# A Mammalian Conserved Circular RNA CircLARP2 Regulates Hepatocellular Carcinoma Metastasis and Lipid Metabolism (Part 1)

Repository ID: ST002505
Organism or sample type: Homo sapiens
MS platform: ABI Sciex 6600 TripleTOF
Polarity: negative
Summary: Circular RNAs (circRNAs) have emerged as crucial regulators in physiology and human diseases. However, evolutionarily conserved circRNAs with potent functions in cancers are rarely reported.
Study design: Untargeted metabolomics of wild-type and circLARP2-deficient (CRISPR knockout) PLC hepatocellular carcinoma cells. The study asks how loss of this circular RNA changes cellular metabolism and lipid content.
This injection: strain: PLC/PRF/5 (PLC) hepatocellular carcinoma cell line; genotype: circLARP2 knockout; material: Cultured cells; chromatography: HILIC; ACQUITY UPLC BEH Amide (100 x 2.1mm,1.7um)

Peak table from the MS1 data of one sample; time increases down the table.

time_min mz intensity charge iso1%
3.35 298.070 2.6e3 - -
3.35 195.040 2.1e3 - -
3.35 812.546 1.6e3 - -
3.35 746.502 1.5e3 - -
3.36 819.506 2.3e3 1 62
3.36 339.098 1.1e3 - -
3.36 312.092 1.1e3 - -
3.36 130.087 1.1e3 - -
3.36 174.062 1.1e3 - -
3.37 732.484 7.8e3 1 43
3.37 805.487 4.1e3 - -
3.37 229.029 3.9e3 1 18
3.37 821.517 2.6e3 - -
3.37 158.118 2.4e3 - -
3.37 164.071 1.8e3 - -
3.37 746.493 1.4e3 - -
3.37 228.104 1.2e3 - -
3.38 893.539 1.3e3 - -
3.39 126.001 2.7e3 - -
3.39 186.114 1.7e3 - -
3.41 183.023 4.7e3 1 12
3.41 144.869 4.6e3 - -
3.42 148.864 1.8e3 - -
3.43 350.117 5.6e3 1 23
3.43 272.140 3.1e3 - -
3.46 268.803 1.1e3 - -
3.47 371.047 4.6e3 1 20
3.47 358.180 3.5e3 - -
3.47 483.319 2.5e3 - -
3.47 543.144 2.0e3 - -
3.47 292.077 1.6e3 - -
3.47 74.024 1.2e3 - -
3.47 372.199 1.1e3 - -
3.47 415.057 1.1e3 - -
3.48 192.066 5.2e3 - -
3.48 266.243 1.6e3 - -
3.48 370.047 1.3e3 - -
3.48 779.434 1.1e3 - -
3.49 305.047 4.1e3 - -
3.49 183.041 3.4e3 - -
